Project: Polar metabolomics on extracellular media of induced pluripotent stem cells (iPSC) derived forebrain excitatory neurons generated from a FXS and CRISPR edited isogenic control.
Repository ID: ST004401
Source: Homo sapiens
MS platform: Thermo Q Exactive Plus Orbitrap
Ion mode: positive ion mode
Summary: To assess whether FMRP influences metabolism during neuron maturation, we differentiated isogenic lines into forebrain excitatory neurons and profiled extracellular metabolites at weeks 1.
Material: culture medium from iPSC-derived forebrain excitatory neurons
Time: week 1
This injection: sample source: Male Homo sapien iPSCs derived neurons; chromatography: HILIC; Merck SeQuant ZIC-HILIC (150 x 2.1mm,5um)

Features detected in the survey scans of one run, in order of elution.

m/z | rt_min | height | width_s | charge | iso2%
292.142 | 15.53 | 2.0e4 | 22 | - | -
121.101 | 15.53 | 2.0e4 | 10 | - | -
135.077 | 15.53 | 1.9e4 | 52 | - | -
175.131 | 15.53 | 1.6e4 | 10 | - | -
74.077 | 15.55 | 2.7e4 | 28 | - | -
143.011 | 15.55 | 2.5e4 | 17 | - | -
97.085 | 15.55 | 2.4e4 | 9 | - | -
209.165 | 15.55 | 2.1e4 | 17 | - | -
179.118 | 15.55 | 1.8e4 | 13 | - | -
123.081 | 15.57 | 2.9e4 | 16 | - | -
118.069 | 15.57 | 2.5e4 | 36 | - | -
260.925 | 15.57 | 2.1e4 | 30 | - | -
206.025 | 15.60 | 2.8e4 | 19 | - | -
154.053 | 15.60 | 1.9e4 | 20 | - | -
232.169 | 15.62 | 3.3e4 | 20 | - | -
88.079 | 15.62 | 2.5e4 | 7 | - | -
259.891 | 15.65 | 2.5e4 | 15 | - | -
189.123 | 15.65 | 2.2e4 | 9 | - | -
133.086 | 15.65 | 2.1e4 | 25 | - | -
228.123 | 15.65 | 2.0e4 | 10 | - | -
239.932 | 15.65 | 1.6e4 | 12 | - | -
104.071 | 15.67 | 2.9e5 | 10 | - | -
141.051 | 15.67 | 2.3e5 | 9 | - | -
223.954 | 15.67 | 3.0e4 | 46 | - | -
120.090 | 15.67 | 2.6e4 | 15 | - | -
199.041 | 15.67 | 2.5e4 | 52 | - | -
160.116 | 15.67 | 2.4e4 | 44 | - | -
196.170 | 15.67 | 1.8e4 | 22 | - | -
83.061 | 15.69 | 2.6e5 | 13 | - | -
229.235 | 15.69 | 2.2e4 | 19 | - | -
98.985 | 15.69 | 1.8e4 | 10 | - | -
224.134 | 15.69 | 1.5e4 | 36 | - | -
212.084 | 15.72 | 4.3e4 | 22 | - | -
94.045 | 15.72 | 2.8e4 | 36 | - | -
140.070 | 15.72 | 2.2e4 | 25 | - | -
200.128 | 15.72 | 2.1e4 | 9 | - | -
133.097 | 15.72 | 2.0e4 | 16 | - | -
203.184 | 15.72 | 1.7e4 | 15 | - | -
141.051 | 15.74 | 2.5e5 | 10 | - | -
290.035 | 15.74 | 1.8e4 | 29 | - | -
131.118 | 15.77 | 3.7e5 | 22 | - | -
198.080 | 15.77 | 2.5e4 | 7 | - | -
148.087 | 15.77 | 2.4e4 | 25 | - | -
251.070 | 15.77 | 2.0e4 | 17 | - | -
84.056 | 15.79 | 2.7e4 | 29 | - | -
239.106 | 15.79 | 2.6e4 | 26 | - | -
162.091 | 15.79 | 2.0e4 | 13 | - | -
214.981 | 15.79 | 2.0e4 | 25 | - | -
238.943 | 15.79 | 1.9e4 | 25 | - | -
118.083 | 15.82 | 6.3e4 | 19 | - | -
140.070 | 15.82 | 3.0e4 | 20 | - | -
133.086 | 15.82 | 1.9e4 | 10 | - | -
136.112 | 15.82 | 1.5e4 | 10 | - | -
291.068 | 15.84 | 2.7e4 | 26 | - | -
176.092 | 15.84 | 2.1e4 | 12 | - | -
231.983 | 15.84 | 1.5e4 | 12 | - | -
123.081 | 15.86 | 2.9e4 | 15 | - | -
85.051 | 15.86 | 2.2e4 | 10 | - | -
122.970 | 15.86 | 2.1e4 | 22 | - | -
221.017 | 15.86 | 2.0e4 | 19 | - | -
115.055 | 15.89 | 1.8e4 | 9 | - | -
121.065 | 15.89 | 1.6e4 | 13 | - | -
198.962 | 15.91 | 2.2e4 | 13 | - | -
146.154 | 15.91 | 2.2e4 | 26 | - | -
196.169 | 15.91 | 1.9e4 | 19 | - | -
121.101 | 15.91 | 1.8e4 | 19 | - | -
213.185 | 15.91 | 1.8e4 | 16 | - | -
83.061 | 15.94 | 2.5e5 | 20 | - | -
285.200 | 15.94 | 2.5e4 | 41 | - | -
130.050 | 15.94 | 2.0e4 | 36 | - | -
84.012 | 15.94 | 1.8e4 | 19 | - | -
260.925 | 15.94 | 1.8e4 | 9 | - | -
216.123 | 15.94 | 1.8e4 | 12 | - | -
126.128 | 15.94 | 1.8e4 | 10 | - | -
174.112 | 15.94 | 1.6e4 | 23 | - | -
223.119 | 15.96 | 2.8e4 | 16 | - | -
212.986 | 15.96 | 2.6e4 | 46 | - | -
183.028 | 15.96 | 2.3e4 | 49 | - | -
314.269 | 15.96 | 2.2e4 | 17 | - | -
285.181 | 15.96 | 1.9e4 | 22 | - | -
224.881 | 15.96 | 1.8e4 | 9 | - | -
212.105 | 15.99 | 3.8e4 | 26 | - | -
209.154 | 15.99 | 2.2e4 | 38 | - | -
104.071 | 16.01 | 2.9e5 | 29 | - | -
150.077 | 16.01 | 2.5e4 | 25 | - | -
173.992 | 16.01 | 2.2e4 | 51 | - | -
120.091 | 16.03 | 4.6e4 | 28 | - | -
182.118 | 16.03 | 2.4e4 | 12 | - | -
200.165 | 16.03 | 2.3e4 | 19 | - | -
146.137 | 16.03 | 2.1e4 | 22 | - | -
261.946 | 16.03 | 1.9e4 | 35 | - | -
164.115 | 16.06 | 2.3e4 | 7 | - | -
149.082 | 16.06 | 2.2e4 | 15 | - | -
131.118 | 16.08 | 3.9e5 | 16 | - | -
74.103 | 16.08 | 4.2e4 | 15 | - | -
234.918 | 16.08 | 2.5e4 | 68 | - | -
144.982 | 16.11 | 2.6e5 | 22 | - | -
259.891 | 16.11 | 2.0e4 | 16 | - | -
166.098 | 16.11 | 1.9e4 | 13 | - | -
168.946 | 16.11 | 1.8e4 | 7 | - | -
209.165 | 16.11 | 1.7e4 | 13 | - | -
126.103 | 16.11 | 1.7e4 | 9 | - | -
134.081 | 16.13 | 2.5e4 | 49 | - | -
130.032 | 16.13 | 2.1e4 | 9 | - | -
203.993 | 16.13 | 2.1e4 | 36 | - | -
227.102 | 16.13 | 1.9e4 | 25 | - | -
238.943 | 16.15 | 2.0e4 | 16 | - | -
158.137 | 16.15 | 1.9e4 | 15 | - | -
235.180 | 16.15 | 1.9e4 | 6 | - | -
113.110 | 16.15 | 1.7e4 | 15 | - | -
192.175 | 16.18 | 2.0e4 | 13 | - | -
146.154 | 16.20 | 2.5e4 | 16 | - | -
133.086 | 16.20 | 2.3e4 | 13 | - | -
179.118 | 16.20 | 2.0e4 | 17 | - | -
199.176 | 16.20 | 1.7e4 | 13 | - | -
97.085 | 16.23 | 1.7e4 | 26 | - | -
215.974 | 16.25 | 2.6e4 | 16 | - | -
123.007 | 16.25 | 1.8e4 | 12 | - | -
189.123 | 16.28 | 2.0e4 | 25 | - | -
76.104 | 16.28 | 2.0e4 | 12 | - | -
328.223 | 16.32 | 2.2e4 | 13 | - | -
98.985 | 16.35 | 1.6e4 | 12 | - | -
